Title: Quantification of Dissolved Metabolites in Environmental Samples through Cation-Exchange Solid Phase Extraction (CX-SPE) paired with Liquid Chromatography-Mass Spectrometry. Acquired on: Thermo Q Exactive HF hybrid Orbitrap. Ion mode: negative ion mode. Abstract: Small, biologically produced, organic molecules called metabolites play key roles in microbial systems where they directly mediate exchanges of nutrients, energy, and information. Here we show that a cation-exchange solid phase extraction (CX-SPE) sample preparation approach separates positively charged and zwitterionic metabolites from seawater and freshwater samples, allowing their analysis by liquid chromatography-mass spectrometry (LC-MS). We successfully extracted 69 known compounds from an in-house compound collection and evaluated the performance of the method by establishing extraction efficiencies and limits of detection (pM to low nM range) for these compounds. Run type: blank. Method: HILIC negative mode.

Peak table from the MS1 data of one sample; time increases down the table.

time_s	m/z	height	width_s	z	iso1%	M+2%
189	176.082	6.6e4	23	-	-	-
189	147.030	5.1e4	8	-	-	-
189	223.074	5.0e4	9	-	-	-
189	114.055	4.8e4	19	-	-	-
189	128.009	3.9e4	11	-	-	-
189	116.958	3.7e4	35	-	-	-
189	252.100	3.7e4	14	-	-	-
190	90.009	2.5e5	10	-	-	-
190	191.997	6.9e4	14	-	-	-
190	95.984	3.9e4	7	-	-	-
191	167.053	1.2e5	8	-	-	-
191	227.165	6.4e4	27	-	-	-
192	212.018	7.3e4	27	-	-	-
192	61.036	6.8e4	43	-	-	-
192	122.054	3.7e4	9	-	-	-
192	152.034	3.7e4	19	-	-	-
193	134.046	3.7e4	14	-	-	-
194	227.057	8.1e4	7	-	-	-
194	328.156	4.9e4	96	-	-	-
194	124.059	4.3e4	12	-	-	-
194	205.073	4.0e4	9	-	-	-
195	138.019	2.3e5	17	-	-	-
195	151.051	4.3e4	23	-	-	-
196	126.904	3.9e4	32	-	-	-
197	61.115	1.4e5	11	-	-	-
197	212.877	5.1e4	36	-	-	-
197	214.018	4.5e4	21	-	-	-
198	269.103	4.5e4	17	-	-	-
198	285.271	3.8e4	24	-	-	-
199	200.002	1.9e5	14	1	15	-
199	129.055	7.6e4	27	-	-	-
200	167.053	1.3e5	18	-	-	-
200	61.027	7.3e4	30	-	-	-
200	160.991	5.7e4	13	-	-	-
200	215.068	4.2e4	55	-	-	-
201	69.008	1.5e5	5	-	-	-
201	61.017	1.3e5	23	-	-	-
201	172.142	3.6e4	12	-	-	-
202	134.071	1.5e5	17	-	-	-
204	141.074	7.5e4	23	-	-	-
204	183.992	4.3e4	9	-	-	-
205	177.981	1.1e5	10	-	-	-
206	128.941	1.1e5	7	-	-	-
206	61.115	9.2e4	8	-	-	-
206	138.986	5.3e4	11	-	-	-
207	227.105	9.0e4	9	-	-	-
207	96.969	5.5e4	30	-	-	-
207	100.960	4.7e4	149	-	-	-
207	257.116	4.4e4	17	-	-	-
207	158.054	3.6e4	8	-	-	-
208	142.014	8.3e4	10	-	-	-
208	168.030	4.2e4	57	-	-	-
208	560.876	3.7e4	13	-	-	-
209	88.039	7.2e4	20	-	-	-
209	127.990	4.9e4	13	-	-	-
210	139.937	3.6e4	7	-	-	-
211	87.019	5.9e4	36	-	-	-
211	254.104	3.7e4	22	-	-	-
211	61.017	1.9e5	8	-	-	-
211	227.159	5.3e4	23	-	-	-
212	195.082	4.0e4	11	-	-	-
212	111.008	3.8e4	34	-	-	-
212	212.237	3.7e4	4	-	-	-
213	160.076	4.0e4	7	-	-	-
214	145.040	9.9e4	19	-	-	-
215	313.931	3.9e4	14	-	-	-
216	133.040	1.2e5	26	-	-	-
216	242.013	6.0e4	15	-	-	-
216	240.089	5.1e4	25	-	-	-
217	175.062	2.9e5	21	-	-	-
217	173.083	2.9e5	20	-	-	-
217	93.008	2.6e5	24	-	-	-
217	202.073	1.9e5	15	-	-	-
217	210.078	1.4e5	11	-	-	-
217	191.093	1.3e5	11	-	-	-
217	156.056	1.3e5	11	-	-	-
217	204.089	1.1e5	9	-	-	-
217	164.082	1.0e5	17	-	-	-
217	239.106	1.0e5	25	-	-	-
217	237.090	8.8e4	31	-	-	-
217	224.093	8.4e4	19	-	-	-
217	139.062	7.9e4	10	-	-	-
217	176.082	7.7e4	15	-	-	-
217	137.046	7.1e4	21	-	-	-
217	146.054	6.9e4	32	-	-	-
217	193.073	6.8e4	28	-	-	-
217	176.057	6.4e4	55	-	-	-
217	197.083	6.3e4	39	-	-	-
217	170.047	5.8e4	8	-	-	-
217	241.085	5.6e4	27	-	-	-
217	265.157	5.5e4	65	-	-	-
217	178.073	5.3e4	16	-	-	-
217	229.084	5.1e4	24	-	-	-
217	223.074	5.0e4	24	-	-	-
217	158.054	4.9e4	8	-	-	-
217	215.093	4.9e4	55	-	-	-
217	123.019	4.9e4	10	-	-	-
217	205.073	4.9e4	8	-	-	-
217	180.077	4.8e4	35	-	-	-
217	228.205	4.4e4	27	-	-	-
217	152.082	4.3e4	22	-	-	-
217	242.105	4.2e4	23	-	-	-
217	172.051	4.2e4	9	-	-	-
217	149.054	4.0e4	8	-	-	-
217	251.105	3.8e4	23	-	-	-
217	379.138	3.7e4	39	-	-	-
218	167.053	1.2e5	39	-	-	-
219	101.060	1.5e5	19	-	-	-
219	202.978	5.2e4	8	-	-	-
220	108.056	2.7e5	15	-	-	-
220	172.062	2.6e5	10	-	-	-
220	162.067	2.5e5	18	-	-	-
220	134.071	2.4e5	15	-	-	-
220	99.019	2.3e5	20	-	-	-
220	149.046	2.2e5	10	-	-	-
220	69.008	1.6e5	12	-	-	-
220	104.024	1.4e5	16	-	-	-
220	113.035	1.2e5	21	-	-	-
220	79.029	1.2e5	9	-	-	-
220	76.987	1.2e5	13	-	-	-
220	94.040	9.7e4	16	-	-	-
220	94.004	6.8e4	14	-	-	-
220	117.019	6.6e4	7	-	-	-
220	182.047	5.4e4	10	-	-	-
220	137.071	5.1e4	15	-	-	-
220	220.084	4.9e4	8	-	-	-
220	134.054	4.9e4	15	-	-	-
220	172.070	4.2e4	17	-	-	-
221	96.056	2.8e5	15	-	-	-
221	108.019	2.3e5	9	-	-	-
221	225.981	2.1e5	8	-	-	-
221	123.067	2.1e5	9	-	-	-
221	121.040	2.1e5	14	-	-	-
221	160.062	1.5e5	13	-	-	-
221	200.094	1.4e5	10	-	-	-
221	84.019	1.1e5	16	-	-	-
221	135.030	9.6e4	16	-	-	-
221	103.039	8.4e4	36	-	-	-
221	243.100	7.6e4	34	-	-	-
221	188.057	7.5e4	10	-	-	-
221	147.031	6.8e4	9	-	-	-
221	76.003	5.8e4	12	-	-	-
221	140.046	5.7e4	34	-	-	-
221	61.004	5.0e4	28	-	-	-
222	201.023	1.5e5	10	-	-	-
222	203.093	9.2e4	10	-	-	-
222	170.072	5.0e4	32	-	-	-
222	153.030	4.9e4	19	-	-	-
222	166.014	4.4e4	18	-	-	-
222	135.038	4.1e4	9	-	-	-
222	386.183	3.9e4	9	-	-	-
223	135.067	2.6e5	15	-	-	-
223	161.083	1.7e5	15	-	-	-
223	155.071	1.1e5	6	-	-	-
223	109.051	1.0e5	14	-	-	-
223	187.073	7.0e4	14	-	-	-
223	199.062	5.7e4	36	-	-	-
223	101.035	5.7e4	12	-	-	-
223	255.100	4.9e4	23	-	-	-
223	126.066	3.9e4	8	-	-	-
223	269.249	3.6e4	49	-	-	-
224	117.020	8.1e4	4	-	-	-
224	99.055	5.8e4	12	-	-	-
224	221.155	5.7e4	54	-	-	-
224	96.019	3.8e4	10	-	-	-
226	155.988	6.1e4	5	-	-	-
226	141.000	1.4e5	51	-	-	-
226	194.076	1.1e5	49	-	-	-
226	110.975	6.7e4	10	-	-	-
226	168.999	4.9e4	14	-	-	-
226	139.014	4.8e4	7	-	-	-
226	119.048	4.0e4	24	-	-	-
227	200.002	1.0e5	10	-	-	-
227	169.052	9.0e4	26	-	-	-
227	178.062	5.4e4	24	-	-	-
227	159.030	5.0e4	20	-	-	-
227	165.041	3.6e4	12	-	-	-
228	209.999	5.2e4	48	-	-	-
229	61.115	1.3e5	13	-	-	-
229	96.044	4.9e4	20	-	-	-
229	126.904	4.0e4	23	-	-	-
230	232.925	1.3e5	79	-	-	-
230	286.912	1.0e5	59	-	-	-
230	174.954	7.2e4	66	-	-	-
230	100.003	6.8e4	14	-	-	-
230	194.940	5.8e4	26	-	-	-
230	288.909	5.6e4	50	-	-	-
230	285.271	4.5e4	37	-	-	-
230	207.050	4.4e4	21	-	-	-
230	168.992	4.3e4	18	-	-	-
230	152.035	4.1e4	4	-	-	-
231	141.000	1.4e5	11	-	-	-
231	61.017	8.0e4	11	-	-	-
231	212.018	7.9e4	38	-	-	-
231	258.921	6.7e4	37	-	-	-
231	162.022	6.2e4	16	-	-	-
231	227.154	6.0e4	39	-	-	-
231	144.975	5.2e4	30	-	-	-
231	134.972	4.0e4	54	-	-	-
232	208.934	2.3e5	102	-	-	-
